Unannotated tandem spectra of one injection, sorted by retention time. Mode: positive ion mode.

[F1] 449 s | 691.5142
123.0756 12
125.0196 11
135.0047 10
137.0566 12
226.9516 10
227.0896 12
252.1358 14
265.9625 13
279.1266 10
291.2009 12
303.8777 10
305.2427 10
309.1284 11
320.1596 12
325.2146 23
326.2209 14
340.6576 11
341.1941 10
347.1920 15
348.1958 10
355.3136 12
357.2395 100
358.2411 25
359.2635 21
369.2375 10
386.2124 11
419.2872 11
546.4951 10

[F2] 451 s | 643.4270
193.1039 3
324.0342 3
325.2054 6
326.2066 4
341.1774 100
342.1802 27
343.1811 3
359.1903 18

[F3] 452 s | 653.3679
111.1160 21
143.0881 21
145.0637 25
165.0677 19
182.1033 19
211.1423 29
229.1268 20
231.1164 23
288.1111 25
315.0975 23
339.2476 24
341.1740 25
341.6859 20
347.1886 42
348.2146 22
352.2059 22
365.1584 21
426.2629 20
531.3200 28
561.2874 38
575.3054 100
576.3096 31
593.3229 34
594.3415 37
609.3586 43
635.3330 63
636.3266 21
637.3428 20

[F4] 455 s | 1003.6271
121.0287 17
164.0815 37
165.0824 17
167.0686 10
181.0871 11
193.0838 14
194.0902 12
205.0768 15
215.1401 30
232.1379 13
233.1456 14
336.9324 13
355.2253 18
372.2112 13
373.2357 100
373.2871 10
374.2405 19
375.1697 11
375.2425 11
376.2536 10
409.1656 16
588.8310 15
592.8364 10
653.3326 67
654.3729 12
715.3837 10
848.7460 13
889.3422 11

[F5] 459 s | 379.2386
96.0952 12
98.9746 10
107.0838 11
125.0620 10
130.9999 10
149.1289 10
151.0771 10
153.1660 9
155.0510 14
159.1142 11
165.1220 9
179.1436 100
187.1281 15
193.1571 10
197.1746 10
206.0128 12
219.1736 10
224.1305 11
233.0364 9
253.8740 10
271.1254 11
272.2670 9
291.1605 10
303.1777 9
320.1707 12
330.9429 21
359.2753 11
377.1539 9

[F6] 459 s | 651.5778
334.2603 4
337.2719 100
338.2728 30
339.2719 7
576.3159 4

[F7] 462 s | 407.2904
107.0834 17
117.0893 11
127.1086 14
144.0898 15
149.1065 11
150.0241 13
167.0810 14
169.0496 16
176.0026 25
179.1346 20
187.1030 16
196.9113 14
217.1974 11
221.1099 17
233.1359 15
252.0468 15
267.1446 18
279.1193 20
281.1717 64
291.2241 16
293.1768 22
295.1516 100
296.1524 18
313.1119 18
319.2054 12
359.2778 25
405.2329 30
405.2890 17

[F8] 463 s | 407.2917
123.1150 30
149.0214 29
169.0476 52
175.1454 23
193.1590 34
199.1403 23
203.0178 28
205.1615 25
217.1854 28
221.1392 20
224.9108 25
236.8637 24
237.1640 18
274.9222 29
281.1680 100
282.1696 42
293.2139 33
295.1506 86
296.1585 25
301.9613 25
303.2318 21
307.2477 19
317.2134 25
347.1964 18
360.2928 23
367.8265 21
405.2183 24
405.3326 28

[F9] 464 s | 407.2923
125.0215 30
149.0189 30
167.1067 23
192.0681 19
193.1536 28
199.8178 12
207.0588 12
219.0932 19
230.9349 21
234.0757 24
278.1956 20
281.1695 89
291.2035 21
295.1513 100
296.1603 29
304.2170 20
323.1677 27
329.1917 22
332.2535 18
333.2664 14
337.2734 17
347.2448 23
365.2016 22
380.3787 24
404.0917 12
405.2567 27
405.2888 29
405.3373 23

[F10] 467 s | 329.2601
91.0535 30
93.0706 28
95.0828 30
105.0684 63
107.0827 35
115.0504 25
117.0694 53
119.0831 90
121.1012 33
129.0696 43
131.0851 100
133.1008 46
135.0793 25
143.0852 27
145.0994 56
147.0805 31
147.1190 25
159.0780 27
159.1171 74
161.1301 40
171.1150 32
177.0861 25
185.1301 29
199.1505 30
201.1647 29
213.1600 40
215.1794 27
267.2133 26

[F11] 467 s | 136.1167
95.0638 18
96.0657 13
106.0648 54
107.0687 21
108.0765 19
115.0526 15
118.0606 13
120.0794 40
121.0286 14
121.0658 21
121.0872 100
122.0936 40
131.0338 7
134.0944 40

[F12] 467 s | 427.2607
93.0717 24
105.1360 15
111.0407 18
122.0774 17
127.1078 17
133.0646 19
133.1014 19
167.1048 34
168.1016 18
171.0022 19
179.0736 20
181.1543 17
183.1203 28
189.0169 39
191.0164 16
205.0110 18
230.1316 15
257.8399 15
259.0653 16
301.1477 24
308.1912 15
314.2826 15
315.1197 100
367.1948 95
367.2323 15
368.1935 23
385.2117 21
425.2757 21

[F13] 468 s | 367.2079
93.0699 56
97.9656 50
111.9844 62
117.0701 50
119.0152 82
119.0859 54
123.1197 56
143.0884 63
147.1183 53
161.1008 61
170.0307 100
185.0401 52
186.0703 50
191.0411 91
203.1800 53
209.0860 53
210.0585 59
211.0503 59
211.1370 68
214.0475 53
215.0619 65
217.0922 59
220.0727 51
229.0551 57
233.0451 56
254.0860 52
317.1363 50
365.1479 54

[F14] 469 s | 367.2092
92.0608 51
93.0660 50
94.0420 46
97.9661 100
105.0687 85
111.1121 48
117.0707 52
119.0170 66
119.0833 93
132.9981 50
133.0978 54
147.0097 63
159.1165 63
165.0588 50
177.0607 46
187.1061 49
191.0742 70
192.0521 46
192.0777 47
209.0524 69
214.1174 52
219.0676 47
220.0776 54
227.0556 77
249.0791 52
252.0947 49
255.0959 46
311.1365 60

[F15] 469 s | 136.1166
91.0553 14
93.0718 4
94.0651 14
104.0573 11
106.0656 16
107.0569 6
107.0713 7
109.0948 14
117.0680 13
118.0650 16
120.0791 37
121.0887 100
121.8335 6
122.0889 24
123.0933 12
128.0665 6
134.0958 13

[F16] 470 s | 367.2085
95.0813 66
104.9994 74
110.9737 74
117.0677 71
119.0140 80
121.1031 80
129.0684 89
141.0248 81
146.1014 90
152.0029 68
153.0278 70
161.1286 66
171.1133 78
178.0906 85
179.0763 73
181.0542 73
183.0692 74
185.0916 71
206.0411 70
209.0860 74
213.1110 73
221.0422 74
231.0746 76
249.0892 100
257.0864 73
264.0995 68
268.1447 73
284.2972 79

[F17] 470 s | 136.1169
94.0668 12
95.0754 15
105.0585 18
106.0673 15
107.0713 12
108.0765 12
119.0748 17
120.0812 33
121.0869 100
122.0935 17
124.0734 14
134.0960 26

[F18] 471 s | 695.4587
107.9607 15
117.0874 22
216.9251 13
226.9486 10
306.1369 15
319.1882 10
321.2466 10
351.2134 12
367.1928 100
368.1949 26
370.1902 14
373.2137 21
381.2379 12
382.8679 12
385.2069 16
391.2230 20
392.2747 13
409.1935 11
468.1491 12
477.1006 13
481.7939 13
493.1521 15
507.1360 16
549.2759 16
561.1237 15
561.2766 18
658.4471 16
677.1146 11

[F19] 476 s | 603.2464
124.0802 18
160.1249 23
222.1564 20
262.9270 31
275.1577 22
333.1731 25
351.2180 19
391.2903 18
401.1899 22
444.2331 17
481.8118 19
482.2068 26
483.2210 19
484.1867 17
484.2203 18
498.1959 34
499.2036 55
500.2097 25
501.2205 19
526.1866 22
527.2074 100
528.2087 56
529.2156 26
541.2277 22
544.2115 33
559.2421 28
560.2214 18
586.2021 19

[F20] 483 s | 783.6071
221.1106 4
262.9239 4
294.9387 3
385.2705 7
386.2697 6
388.7554 3
401.2827 4
403.2812 100
404.2841 31
405.2961 6
407.2238 3
407.2780 13
408.2956 6
409.2959 3
723.5193 3

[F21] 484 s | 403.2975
91.0513 11
109.0614 13
115.0781 13
123.0821 14
129.0524 11
150.0949 11
151.1109 12
157.1018 10
164.1435 9
179.1534 11
184.0855 10
203.1940 10
231.1893 13
233.1115 13
269.0902 8
283.2509 8
295.1157 14
315.2038 11
316.2789 10
331.2567 12
363.2952 22
369.2063 11
385.2269 8
385.2703 100
385.3441 12
386.2723 39
387.3038 12
403.2921 34

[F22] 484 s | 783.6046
385.2721 12
403.2802 100
404.2865 30
405.2864 7
406.2885 5
407.2736 12
429.2592 3

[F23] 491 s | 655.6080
158.9662 7
175.9528 5
186.9346 5
196.0413 7
200.8774 7
207.0993 6
337.1022 8
337.2734 26
338.2700 10
339.2849 100
340.2884 45
343.0529 5
351.2281 12
357.1916 9
359.3652 6
366.8930 7
378.3368 5
383.2572 5
386.2122 5
387.2415 5
389.9131 6
428.7863 7
429.3552 7
457.2926 5
458.2166 7
472.7807 6
512.1813 8
534.2032 6

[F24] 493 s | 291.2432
91.0537 31
93.0691 58
94.0729 19
95.0828 30
97.0619 35
105.0685 86
107.0849 67
115.0719 26
117.0715 40
119.0850 88
121.1004 100
123.0801 30
129.0680 32
130.0697 19
131.0854 53
133.1003 75
135.1169 97
137.1359 23
143.0832 23
145.1006 50
147.0822 20
147.1150 90
149.1395 27
161.1285 26
163.1478 23
171.1177 21
175.1507 28
241.1936 36

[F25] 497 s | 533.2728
221.1160 9
229.1061 11
247.1985 9
248.9318 8
279.1228 11
305.2144 9
349.2061 8
357.2741 9
358.8331 7
365.1717 8
372.4217 8
395.2479 9
409.3380 8
433.2026 8
471.1979 8
478.2745 8
485.1978 8
487.2208 9
497.3235 8
499.2026 9
504.2175 15
505.2832 11
506.2502 11
515.2416 100
515.3179 8
516.2463 38
519.4942 8
531.3702 14

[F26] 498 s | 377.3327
123.1086 15
129.0687 18
130.9267 14
131.0041 12
133.0990 16
135.1133 23
142.0760 11
143.0859 12
149.1285 13
155.0779 13
157.1004 100
158.1112 15
159.1139 17
171.0871 10
171.1130 13
179.1393 27
180.1483 14
183.1228 12
195.1060 14
209.1290 12
221.1130 14
225.1552 12
235.1978 11
237.1092 15
253.1888 15
285.1364 12
313.2107 13
333.1760 12

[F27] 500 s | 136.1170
91.0627 11
93.0697 6
94.0592 11
103.0587 8
106.0614 41
117.0571 10
120.0803 49
121.0877 100
122.0909 11
123.0247 6
134.0924 23
136.1149 12

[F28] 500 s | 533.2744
123.0423 10
158.9635 12
218.9373 13
228.1250 14
251.1788 13
280.2078 11
337.2057 10
351.1836 17
363.2763 12
364.8674 12
370.1629 14
376.2065 12
377.8178 14
385.1448 12
427.1925 12
431.2124 14
456.2415 10
477.2304 12
488.3327 10
490.2477 14
505.2713 13
513.2753 13
514.2682 14
515.2445 100
516.2414 90
518.2443 12
530.3825 13
531.3271 12

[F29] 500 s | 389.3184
91.0513 11
95.0835 11
97.0689 11
109.0632 17
112.0453 11
123.0788 36
124.0817 24
134.1042 14
136.1121 12
140.1138 10
147.0722 11
147.1151 13
148.1143 12
151.1072 10
151.1476 11
155.1497 11
157.0992 11
158.1111 12
159.1213 10
170.9621 10
171.1146 12
177.1286 18
178.1358 12
179.1417 100
180.1445 18
217.1623 11
333.2357 21
346.1854 11

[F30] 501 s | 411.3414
109.0974 24
119.0839 19
120.9956 17
121.0635 34
121.0995 24
123.1164 40
133.0960 19
135.0798 100
147.0824 31
147.1204 17
149.1325 28
161.0948 50
171.1156 15
173.0959 41
175.1110 44
187.1411 19
191.1075 50
193.0873 18
199.1139 21
227.1443 44
228.1459 17
229.1555 16
241.1625 31
243.1667 18
331.2169 17
341.2837 15
353.2835 97
354.2883 28

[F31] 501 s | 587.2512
99.0831 22
158.9641 15
158.9906 16
229.0396 13
249.1232 20
250.1797 16
257.0858 15
284.9077 13
301.2151 14
309.1346 12
349.1947 12
371.1627 16
421.3672 14
427.3033 19
433.3099 14
483.2166 13
484.2466 17
500.2184 17
510.1916 15
511.2204 22
511.4015 16
512.2021 22
513.2619 13
527.2102 12
531.2258 18
532.2263 12
540.7540 14
543.2296 100

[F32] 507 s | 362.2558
91.0530 66
107.9664 54
110.0714 94
135.1151 69
178.1021 100
179.0702 81
179.1445 94
188.9829 40
189.1087 34
189.9992 66
193.0896 46
203.0516 72
226.0430 76
229.1957 76
251.0518 81
263.0127 51
278.9092 49
282.8705 81
305.1752 82
320.9028 63
324.3344 76
325.2167 51
331.2379 59
339.2230 56
340.2447 84
341.2182 62
345.1927 44
357.2353 65

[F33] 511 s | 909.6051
163.8302 60
226.9505 81
260.9297 54
281.2050 57
310.9328 77
362.9257 59
379.1811 59
383.2805 56
394.2280 71
412.8528 67
413.2249 61
415.8668 79
415.8993 100
419.0995 53
439.8766 61
460.3148 81
498.8428 53
498.8873 64
507.9472 77
550.2183 57
553.8796 67
569.1255 53
594.7900 84
635.3458 57
691.5304 71
896.7871 57
906.2043 86
906.4560 63

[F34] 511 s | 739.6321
181.0819 4
197.0792 4
226.9605 4
227.9570 6
243.9396 4
270.9905 6
275.0648 5
313.9475 5
332.2933 5
337.1000 6
338.1898 6
339.0027 6
359.2293 4
380.6668 4
381.2960 100
382.2965 22
383.3086 12
432.7516 5
473.2048 6
476.8222 4
486.8874 6
510.6150 5
540.3245 4
557.2805 4
575.0614 4
579.2831 5
620.1925 5
669.4721 5

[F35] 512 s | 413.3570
97.0611 41
105.0665 40
109.1005 93
111.0826 40
121.1014 95
125.0583 44
133.1027 49
135.1145 78
137.1331 39
138.0976 41
145.1009 56
147.1165 100
149.0964 52
149.1327 64
159.1119 54
163.1118 76
171.1158 63
173.0953 62
173.1306 66
175.1125 71
184.1207 45
187.1434 49
223.1492 39
229.1557 46
253.1938 49
269.1884 67
311.2323 41
395.3322 90

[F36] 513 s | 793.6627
158.9663 7
187.1086 6
200.9450 7
204.1484 7
218.9227 8
226.9453 7
250.9171 7
256.0023 6
311.9371 7
378.3249 7
379.2429 10
381.2971 100
382.2952 28
383.1713 6
384.3135 6
385.1684 6
386.8850 7
404.9209 8
415.8666 6
416.7843 6
435.3142 18
456.8242 6
457.0242 6
505.3354 6
583.4913 6
609.1057 8
790.4677 6
791.6431 6

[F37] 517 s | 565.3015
158.9636 49
205.0616 57
205.0872 33
221.1124 43
226.9503 100
249.1510 29
267.2319 37
283.0559 46
290.9383 31
293.1966 34
306.1392 30
314.8816 31
335.1469 45
371.8103 38
382.2980 40
382.8313 38
421.2357 34
429.2011 34
489.2643 35
521.2906 35
533.2393 41
538.2614 33
547.1723 37
547.2451 33
547.2811 34
550.4078 30
563.2516 37
563.4973 30

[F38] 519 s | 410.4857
103.0403 57
107.9624 66
123.0797 49
129.0748 69
135.1200 72
142.1303 68
150.1264 59
175.0770 72
186.1323 55
187.2363 93
189.0899 68
190.1010 80
191.1122 50
204.0997 54
225.0421 64
225.1048 72
229.1237 59
251.0838 77
255.2096 58
261.1767 53
277.1012 53
281.1670 64
295.2075 70
296.0972 64
300.1692 82
308.1589 100
353.1962 66
383.3225 51

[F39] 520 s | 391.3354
109.0682 8
119.0833 9
123.0780 11
123.1184 8
124.0842 7
133.1012 7
135.0785 13
137.1297 7
149.0237 8
151.1231 6
152.1450 8
161.1283 14
165.1215 7
167.1402 6
174.1383 8
175.1478 8
179.1418 100
180.1447 13
180.9826 7
189.1667 6
193.1659 12
195.1781 8
217.1974 6
241.1282 9
246.9387 7
261.1833 6
266.2346 7
387.1430 6

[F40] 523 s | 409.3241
119.0468 17
121.1005 44
123.0802 16
133.0993 18
134.1046 16
135.1170 25
136.0544 18
147.0764 18
159.1155 18
161.0986 28
173.0936 18
181.9510 16
189.0923 100
190.0896 24
203.1038 29
209.1439 16
216.1494 19
217.1267 25
218.1965 22
221.1076 16
227.1078 24
239.1767 16
253.1420 18
254.1626 18
256.1240 17
269.1429 17
283.2047 21
285.1836 17

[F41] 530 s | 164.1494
93.0680 13
106.0646 12
107.0713 13
120.0771 11
121.0747 10
122.0841 11
131.0749 12
133.0946 15
134.0962 86
134.1189 13
135.1039 100
136.1147 12
136.1634 11
136.9379 8
137.1079 12
146.0929 15
147.0869 24
148.0855 12
148.1095 27
149.1236 42
149.9440 7
150.0318 6

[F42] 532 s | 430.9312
123.0401 13
133.1096 19
147.1159 14
151.1501 16
152.0821 18
158.9635 37
176.1571 14
199.1126 14
199.1435 15
226.9521 35
227.9538 13
235.1703 13
237.1675 15
253.1920 13
259.2065 14
285.0490 13
285.1747 17
286.1850 20
313.2248 14
328.2400 67
343.2885 13
379.2932 13
397.3040 15
412.3292 100
413.3276 22
414.3094 13
415.3512 15
429.3383 13

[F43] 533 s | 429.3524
97.0993 13
110.0725 47
121.1010 16
133.0992 16
147.0773 25
148.1170 15
152.0819 31
158.9598 22
159.0764 13
171.1186 11
175.0751 22
183.1151 16
197.1017 12
211.1401 15
217.1217 12
245.1478 13
259.1638 15
259.2074 15
271.2016 16
313.2167 31
315.2322 11
328.2426 72
329.2481 14
379.2967 15
397.3116 18
398.3167 17
412.3311 100
413.3427 14

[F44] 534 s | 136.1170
91.0535 8
93.0546 6
104.0472 6
105.0546 8
106.0648 25
107.0693 10
116.0625 6
117.0572 7
118.0601 14
120.0796 60
121.0873 100
122.0644 7
122.0907 9
132.0804 8
134.0970 38

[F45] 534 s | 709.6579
223.1322 5
226.9507 3
243.2055 3
365.3028 53
366.3056 15
367.3182 100
368.3223 23
369.3312 3

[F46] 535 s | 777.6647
192.9386 4
200.0099 3
200.9511 3
216.9254 4
226.9538 6
252.7589 4
261.1841 4
270.3165 3
285.9173 4
294.9489 7
322.1965 4
365.3026 86
365.3817 4
366.3026 44
367.3174 100
368.3240 17
369.6815 3
405.1941 3
409.2584 3
429.2734 4
434.3601 3
437.3567 3
570.4899 3
643.7418 4
682.4136 4
703.3042 3
721.5024 4
744.4927 4

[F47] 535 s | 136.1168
91.0552 10
92.0511 6
93.0544 6
105.0543 8
106.0649 25
107.8593 5
108.0826 7
117.0571 6
118.0648 7
119.0791 6
120.0805 46
121.0886 100
122.0877 8
123.0521 5
123.0954 4
134.0940 18

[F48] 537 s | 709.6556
66.9851 3
226.9520 3
365.3021 63
366.3052 21
367.3168 100
368.3197 25
369.3240 3

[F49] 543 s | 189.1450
91.0512 18
106.9022 9
121.0852 16
128.9595 10
133.0758 15
134.0952 42
135.0968 11
144.0778 16
146.0986 19
147.1058 13
149.1205 100
150.1266 15
151.1376 12
157.0841 12
160.0865 5
174.1227 17

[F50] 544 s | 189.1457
55.8996 12
128.9621 19
132.0701 19
134.0965 100
135.0988 34
144.0804 11
147.0868 5
148.1096 17
149.1188 50
149.1396 15
150.1730 6
159.0962 20
175.1326 13

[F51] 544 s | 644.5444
119.0812 7
123.0424 7
147.1206 7
153.0892 8
163.1507 7
173.1184 9
219.0611 8
233.9025 9
235.1277 7
243.9426 7
245.2249 7
262.2532 30
263.2579 14
280.2635 25
281.2816 10
290.9290 9
293.1736 7
295.2560 8
301.1463 8
365.2554 7
500.0969 7
500.4821 59
500.5416 10
501.4810 34
516.4687 8
518.4908 100
519.4971 29
625.5002 12

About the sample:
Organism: Acropora yongei
Instrument: maXis
Material: coral tissue extract
Method: C18 UPLC, positive ESI, maXis Q-TOF
Extract: 70% methanol
Project: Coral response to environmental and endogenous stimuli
